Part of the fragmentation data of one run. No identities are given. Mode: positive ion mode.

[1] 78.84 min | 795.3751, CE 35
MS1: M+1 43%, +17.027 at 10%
387.0344;16
499.3013;30
530.6456;13
557.4044;100
578.2018;20
581.4957;9
621.0370;32
657.4139;9
663.3307;13
677.0786;32
677.8493;13
680.4764;11
699.2580;9
702.2471;22
706.9410;22
725.1685;16
739.5473;16
757.1160;23
772.5827;29
774.2335;18
776.0153;10
777.5190;19

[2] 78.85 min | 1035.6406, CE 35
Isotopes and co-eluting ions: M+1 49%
500.2675;24
501.1046;5
518.3708;100
519.2986;25
532.1122;7
533.1868;7
574.9445;21
702.4882;10
749.5638;8
905.4587;9
977.5876;25
979.2855;13
992.6154;4
1018.8616;8

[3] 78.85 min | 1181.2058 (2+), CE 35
671.2313;12
770.3464;21
1407.8516;10
1479.7433;10
1897.4855;22
1903.2565;23
1906.4222;20
1942.5455;52
1944.6576;60
1956.7391;16
1958.6471;25
1963.5330;18
1965.2018;15
1968.0255;58
1970.1107;14
1970.9231;28
1974.2952;16
1981.6198;100
1983.0042;17
1985.6840;10
1986.6921;16
1998.1996;55

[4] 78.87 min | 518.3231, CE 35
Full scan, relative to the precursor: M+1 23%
184.0052;86
185.0259;8
500.3765;100
501.4144;53

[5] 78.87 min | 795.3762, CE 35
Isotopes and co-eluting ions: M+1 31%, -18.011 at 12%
357.7314;7
372.2693;14
462.2029;9
471.9962;13
481.4778;17
557.5155;63
604.2508;25
609.3645;17
629.4041;10
635.1956;26
648.3491;18
657.5723;19
663.2236;7
678.2180;10
688.3734;16
733.3018;12
737.3198;42
759.4818;11
763.4101;26
764.0219;13
776.5984;100
777.5173;53

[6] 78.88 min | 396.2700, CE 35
259.2514;5
277.2164;3
280.2162;3
360.1618;3
378.3119;100
387.3341;2

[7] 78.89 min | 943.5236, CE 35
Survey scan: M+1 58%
396.1843;18
410.2591;23
498.3981;35
524.7580;19
525.3795;22
650.5782;27
684.0886;38
692.8629;18
723.2495;26
749.7581;100
796.3319;47
829.7120;42
831.8073;25
844.5524;40
870.0205;25
888.2295;20
892.7229;57
894.7307;28
907.8665;20
914.6479;32
927.3833;34
934.2634;49

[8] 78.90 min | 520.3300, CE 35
184.0370;45
185.0744;16
186.1484;11
335.3693;3
371.3778;2
415.1750;4
447.4288;4
500.3144;3
502.3664;100
503.8902;2
511.5806;3

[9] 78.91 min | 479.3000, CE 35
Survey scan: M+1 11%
338.3864;100
461.2239;9

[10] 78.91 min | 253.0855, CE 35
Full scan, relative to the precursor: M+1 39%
151.1024;74
186.0561;29
189.2260;34
196.9504;15
210.9561;10
225.1723;90
235.1302;92
238.0391;100

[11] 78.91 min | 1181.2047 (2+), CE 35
671.2825;19
770.2738;29
1260.9060;16
1408.8292;15
1867.7655;30
1913.9423;38
1919.4583;25
1931.6799;17
1939.3269;37
1940.3787;35
1958.8331;94
1960.3718;46
1967.0450;33
1974.9896;93
1978.1702;32
1980.7899;100
1984.5212;24
1988.8829;23
1989.7677;19
1991.6051;43
1997.7489;31
1999.7880;87

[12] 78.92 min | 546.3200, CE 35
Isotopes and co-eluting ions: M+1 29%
212.1250;23
335.3669;100
360.1965;3
389.2061;2
397.0867;5
415.3306;2
426.7120;2
429.7737;3
454.3838;2
475.3063;4
489.5651;5
497.1909;3
499.4207;2
501.3348;3
510.5693;2
514.6870;2
518.3206;2
528.4549;19
529.2545;3
537.6635;6

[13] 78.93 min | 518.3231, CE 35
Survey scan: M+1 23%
183.9637;51
185.0128;24
186.1006;16
415.1507;3
500.7066;3
501.7787;14
502.4261;100

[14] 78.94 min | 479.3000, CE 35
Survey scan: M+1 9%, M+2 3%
337.4108;30
338.3689;100
461.2561;6

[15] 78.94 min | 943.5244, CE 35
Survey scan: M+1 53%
335.9563;8
447.4512;14
517.5659;15
565.7835;18
606.1938;12
632.7950;23
699.3253;11
730.3439;13
759.5921;11
778.8580;9
808.4708;25
810.2479;19
823.7139;20
847.0526;14
848.5215;100
888.0756;75
893.0590;28
895.6341;10
907.2674;17
910.2245;54
925.8317;25
927.4721;11

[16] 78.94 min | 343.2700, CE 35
307.2657;5
325.3142;100

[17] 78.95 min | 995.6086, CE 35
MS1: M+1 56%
427.0984;29
431.3589;42
446.6840;25
604.3301;23
644.4250;32
648.0270;33
749.8982;30
751.2600;78
790.5227;32
793.7728;26
822.2382;38
831.6528;30
842.7969;30
845.5139;24
871.7709;93
894.9498;27
905.6801;100
951.9493;71
961.7073;23
973.6592;75
976.7543;61
977.7843;46

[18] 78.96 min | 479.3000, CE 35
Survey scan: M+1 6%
337.3167;29
338.3107;100
461.3790;7

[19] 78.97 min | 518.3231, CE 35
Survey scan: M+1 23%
183.9885;28
185.0275;11
186.1137;9
261.1920;3
335.3430;4
415.2202;5
500.5236;3
502.3136;100
509.1177;2

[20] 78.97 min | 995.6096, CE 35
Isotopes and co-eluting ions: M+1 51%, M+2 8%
478.1490;29
488.5429;80
501.2289;52
541.5521;43
649.8015;36
660.0986;38
682.5087;29
732.1583;49
812.7256;42
819.1055;29
844.5476;28
882.4830;29
894.3856;38
897.3932;27
898.9320;100
934.5598;40
951.4354;49
952.5181;99
959.4373;28
965.8613;77
972.0638;32
974.4104;34

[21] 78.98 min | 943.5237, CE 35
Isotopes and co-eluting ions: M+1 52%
519.7303;17
605.3767;67
655.9724;41
734.4518;14
743.3534;31
780.7088;54
782.6721;32
798.6461;27
829.2744;40
884.6165;91
887.7441;98
924.2783;100
925.3748;51

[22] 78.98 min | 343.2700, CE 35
325.2823;100

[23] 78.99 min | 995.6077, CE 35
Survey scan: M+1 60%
515.6662;37
531.5748;10
659.5575;11
677.5406;23
699.6878;23
700.4707;64
717.5722;44
737.4293;30
778.3331;81
813.5950;16
814.7941;19
843.3917;46
878.3708;9
902.7140;100
927.5704;66
940.9673;23
964.5869;49
976.1665;95
977.6665;29
978.7043;24

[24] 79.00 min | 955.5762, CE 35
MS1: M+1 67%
280.8700;13
478.1581;100
515.5194;9
527.4471;10
689.1518;6
772.8184;9
775.9951;24
790.1474;8
799.4938;10
856.9468;32
857.7416;11

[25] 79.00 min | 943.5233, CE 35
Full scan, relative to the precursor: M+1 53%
596.3929;41
603.0678;28
647.5998;23
744.5233;86
812.5309;61
828.4979;100
831.1666;29
834.1266;71
883.5840;34
909.3345;39

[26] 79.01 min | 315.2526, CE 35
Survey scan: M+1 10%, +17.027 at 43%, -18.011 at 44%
156.1998;6
182.9951;4
201.0359;3
279.2494;19
297.2729;100

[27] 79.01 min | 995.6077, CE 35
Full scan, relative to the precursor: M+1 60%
325.1633;40
376.4265;26
471.2141;25
521.5490;24
647.9209;100
681.3737;41
697.8581;44
699.5587;34
730.2946;58
733.3433;98
741.8224;58
801.8761;35
813.5627;68
857.7169;39
860.1750;74
872.8262;51
907.5938;91
950.4745;43
952.5286;33
977.9105;66
978.7444;30
981.5393;84

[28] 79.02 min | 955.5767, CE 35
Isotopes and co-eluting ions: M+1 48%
337.2654;100
478.2722;85
606.6757;4
660.3076;5
691.6619;3
693.3474;8
710.1690;3
743.5938;7
856.8179;11
901.7975;5
907.0843;3
909.9734;2
931.9248;9
937.4358;3

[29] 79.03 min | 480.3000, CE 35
337.3407;34
338.2717;61
339.2941;100
461.5149;4
462.2831;13

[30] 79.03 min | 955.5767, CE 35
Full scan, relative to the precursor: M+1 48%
337.2607;62
338.3363;59
478.2469;100
479.2954;81
528.3089;15
577.5632;16
649.6394;16
657.5451;9
738.4739;10
799.7213;20
809.6227;13
847.7803;13
858.8692;19
875.5703;11
895.0278;10
895.9863;21
898.3821;29
903.3206;11
913.1932;10
924.0363;15
930.6249;16
933.1966;22

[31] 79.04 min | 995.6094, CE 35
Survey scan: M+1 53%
519.4203;29
556.4413;49
561.4313;37
653.0182;27
657.1351;32
672.7990;52
715.3018;27
736.8206;49
752.4701;28
794.1791;30
825.1874;57
833.5419;55
844.7787;61
849.3424;40
917.0076;45
936.2181;44
941.4872;31
944.2783;100
965.1820;32
978.6056;82
979.8098;52
987.3286;80

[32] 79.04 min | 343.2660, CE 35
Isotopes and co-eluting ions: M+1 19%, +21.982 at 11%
307.2000;4
325.2697;100

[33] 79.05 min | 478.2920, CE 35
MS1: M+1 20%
337.2965;100
460.2292;5

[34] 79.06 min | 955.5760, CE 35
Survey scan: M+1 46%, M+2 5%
337.2956;41
478.1201;100
527.2284;3
560.5852;2
676.4326;3
701.1174;3
716.7388;2
768.5770;2
783.8256;7
790.5417;2
844.4539;3
856.6706;2
924.6747;3
937.0300;3
937.6832;4
943.6785;3

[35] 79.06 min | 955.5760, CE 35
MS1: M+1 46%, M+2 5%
337.3379;23
338.3413;10
478.2251;100
479.2656;46
488.4174;2
527.2183;3
631.6768;2
697.8054;3
732.9197;6
743.5178;2
748.8990;4
780.3177;7
794.5370;4
820.3163;5
856.4341;3
877.7090;2
882.9910;4
889.7433;3
894.4274;8
896.1941;9
938.8016;16
941.0085;2

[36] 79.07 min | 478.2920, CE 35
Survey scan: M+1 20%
337.3320;28
338.3034;30
339.3959;100
462.2896;12
463.2842;3

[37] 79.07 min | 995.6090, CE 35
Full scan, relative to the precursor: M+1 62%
407.3413;65
451.3055;31
603.3649;60
658.6760;100
820.9065;18
822.7816;32
831.4524;29
859.6045;86
875.1731;19
882.8568;77
904.4204;18
925.8707;61
930.6932;53
977.7827;38
978.5117;19

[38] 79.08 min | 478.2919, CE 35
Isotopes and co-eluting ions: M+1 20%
337.3008;100
460.2882;6

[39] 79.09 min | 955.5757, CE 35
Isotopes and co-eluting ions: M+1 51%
337.2648;20
338.3031;10
424.4196;6
478.2002;86
479.3071;100
694.5377;3
751.7292;12
807.3688;11
809.6899;3
818.7085;10
820.7669;4
840.0175;4
850.1060;6
857.5817;19
864.7897;14
910.6447;13
928.6741;13
938.4542;25

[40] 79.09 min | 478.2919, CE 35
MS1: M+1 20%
337.2992;29
338.3832;41
339.3298;100
462.2990;12

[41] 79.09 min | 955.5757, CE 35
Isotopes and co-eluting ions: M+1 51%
338.3505;46
339.4169;19
478.3547;50
479.2906;100
480.2095;73
601.4668;14
646.4925;12
669.4576;14
752.1919;27
802.1544;29
847.5930;11
862.6080;22
874.5249;32
880.8179;17
899.3358;21
928.6318;19
929.2762;15
935.7561;21
939.7168;32
940.6133;19
943.1365;34
945.6236;28

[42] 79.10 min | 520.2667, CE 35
184.0155;56
185.0563;11
261.2427;3
335.3793;14
415.3450;6
501.3634;100
502.3469;55

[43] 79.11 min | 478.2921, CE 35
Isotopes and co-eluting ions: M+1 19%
337.2776;100
460.2526;6

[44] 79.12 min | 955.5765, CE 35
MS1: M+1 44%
337.3278;41
338.2849;15
339.2592;20
457.2736;17
461.1144;15
478.2966;78
479.2890;100
480.3099;86
484.1147;18
540.4432;27
545.4694;12
586.6937;23
597.8235;19
682.3738;14
695.5000;30
713.4068;29
810.2249;6
816.4927;28
842.9360;43
851.4139;20
860.7440;10
921.0980;9

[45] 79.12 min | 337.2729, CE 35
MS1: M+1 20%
107.0135;13
108.9914;25
119.0341;10
121.0845;18
122.8727;32
132.9662;32
135.0265;32
145.0793;11
147.0691;52
149.1377;35
150.8884;15
161.2110;56
163.0779;33
167.0296;14
175.0702;60
189.2310;22
191.0861;13
205.2164;9
245.2650;91
263.2876;100
319.2579;58
327.6503;15

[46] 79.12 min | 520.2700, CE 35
184.0063;45
185.1158;13
186.0222;5
335.3118;16
415.2578;14
500.3024;3
501.4439;100
502.2990;77

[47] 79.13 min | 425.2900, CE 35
165.8852;6
186.1346;14
229.1317;10
245.0101;7
247.2421;6
255.0125;10
259.0145;13
261.0855;22
305.3760;11
311.3518;7
323.2779;15
329.3298;6
341.3113;9
342.3727;10
353.4383;8
360.6508;10
365.3450;31
371.3871;19
379.6798;6
389.4170;82
407.2302;100
416.3324;24

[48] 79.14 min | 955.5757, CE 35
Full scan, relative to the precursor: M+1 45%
337.2539;38
467.5267;6
478.3049;25
479.2303;100
480.2999;37
529.3864;25
591.4451;6
709.5732;8
725.3638;5
752.3267;16
816.1750;4
817.4182;8
825.3704;6
826.5408;8
838.7123;5
840.6597;8
849.3950;4
891.5298;10
911.8542;23
921.5539;7
938.4595;11
939.8049;9

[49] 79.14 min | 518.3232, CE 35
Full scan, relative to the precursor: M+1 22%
184.0212;53
185.0475;10
335.3406;9
415.2991;11
421.9479;2
501.3874;100
502.3315;55

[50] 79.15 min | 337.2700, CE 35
107.1010;15
108.9460;16
110.8982;10
119.0656;15
121.0858;28
123.0199;27
132.9029;23
135.0569;24
137.1352;14
149.0868;28
151.0123;16
161.0920;38
163.0982;13
167.1509;20
175.0166;29
177.1589;13
189.1148;23
203.0058;11
245.1517;49
263.3185;100
290.9998;20
319.3074;43

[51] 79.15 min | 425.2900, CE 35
209.1356;11
232.9967;7
251.1110;7
278.3079;6
293.2195;6
308.8827;13
315.1833;10
326.1988;65
329.2565;25
337.1032;22
342.8091;15
353.2552;16
359.4237;6
360.8965;14
366.2069;14
371.4048;22
389.3951;100
390.2544;13
405.9566;9
407.1663;57
408.0009;29
416.4619;10

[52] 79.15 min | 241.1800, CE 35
123.1085;12
129.0788;9
135.1727;8
140.8918;17
142.9516;5
163.1401;39
167.0452;4
177.2073;18
178.9018;3
181.0446;100
183.0172;4
187.1650;5
193.0980;5
195.1764;59
197.1782;4
199.0321;14
200.0207;6
205.2509;21
213.1184;30
220.1212;9
223.1173;75
232.1511;8

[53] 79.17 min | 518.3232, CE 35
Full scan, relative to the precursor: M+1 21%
183.9918;83
500.3808;100

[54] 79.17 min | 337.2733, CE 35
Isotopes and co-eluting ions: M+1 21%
105.1384;11
107.0312;15
108.9816;20
119.0670;12
120.9224;31
123.0559;13
132.9621;19
135.0572;23
147.0878;34
149.0560;22
151.0318;22
161.1222;37
163.0839;56
165.1467;15
175.0448;36
177.1837;16
189.0615;22
203.1571;10
207.2107;11
245.2042;53
263.2342;100
319.2538;32

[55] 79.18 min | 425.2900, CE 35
130.1072;13
146.9977;22
184.1540;17
199.0479;10
231.1409;18
261.2172;28
297.2944;8
307.1778;19
325.3362;15
329.3584;13
336.1998;12
340.2720;9
347.2778;26
351.2986;7
353.3705;23
367.4079;25
379.2247;39
389.2918;100
390.4663;27
407.3018;72
414.2536;37
415.9627;80

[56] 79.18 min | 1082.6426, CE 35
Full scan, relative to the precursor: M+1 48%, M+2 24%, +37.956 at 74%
722.7723;43
733.5569;33
807.5560;21
809.4137;31
872.8490;69
938.1127;34
1006.0365;20
1031.8088;45
1040.5670;100
1064.5083;20

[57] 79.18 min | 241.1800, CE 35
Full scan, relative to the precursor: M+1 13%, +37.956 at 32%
109.0427;2
125.0061;3
134.8449;7
139.1450;4
141.0623;14
152.9540;3
160.1587;2
160.9182;2
163.0220;15
166.9738;3
171.0827;4
177.0847;8
181.0209;97
182.9288;3
187.0438;13
195.2068;37
197.0298;10
199.0083;10
205.1175;16
213.0416;18
223.0704;100
224.0169;3

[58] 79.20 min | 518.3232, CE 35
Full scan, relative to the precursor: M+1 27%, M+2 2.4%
184.0008;80
500.4193;100

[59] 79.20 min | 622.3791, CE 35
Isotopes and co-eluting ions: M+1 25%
261.2039;5
286.8279;6
290.2525;20
389.1181;26
394.3002;10
407.2587;26
425.2933;100
439.5044;10
509.4389;36
520.4562;6
532.4709;52
555.2418;8
556.0502;22
568.3150;19
573.5596;7
578.3138;38
585.4218;13
589.2191;18
590.5655;12
603.7040;7
604.4680;16
613.1672;19

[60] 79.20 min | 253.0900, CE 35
78.9871;10
113.0007;8
120.9977;9
123.1248;24
129.0809;13
140.8449;7
151.0001;100
154.9935;10
175.1239;4
176.9899;13
182.1070;16
185.1477;5
191.1608;9
197.1531;15
206.1662;16
207.0829;7
211.2030;24
224.0787;45
225.1906;14
235.2143;82
236.0444;5
238.1156;9

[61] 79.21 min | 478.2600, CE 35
337.2708;100
460.2076;6

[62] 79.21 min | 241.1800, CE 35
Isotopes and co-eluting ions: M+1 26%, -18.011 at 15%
108.9454;8
110.8890;4
123.0457;6
125.0846;14
126.8579;4
129.9764;6
134.9891;4
141.1100;19
152.8485;4
159.0719;4
163.1328;14
181.0307;100
183.0540;5
193.1154;4
195.1601;53
196.0681;9
199.2146;6
205.1860;16
209.2549;16
213.1063;16
223.2196;75
231.8617;14

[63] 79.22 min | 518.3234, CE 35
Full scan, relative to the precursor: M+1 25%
183.9916;74
500.4109;100

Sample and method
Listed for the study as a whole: food metagenome, blank sample
Instrument: LTQ-FT (Thermo Fisher Scientific)
Run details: food: Natto; organism: food metagenome
Title: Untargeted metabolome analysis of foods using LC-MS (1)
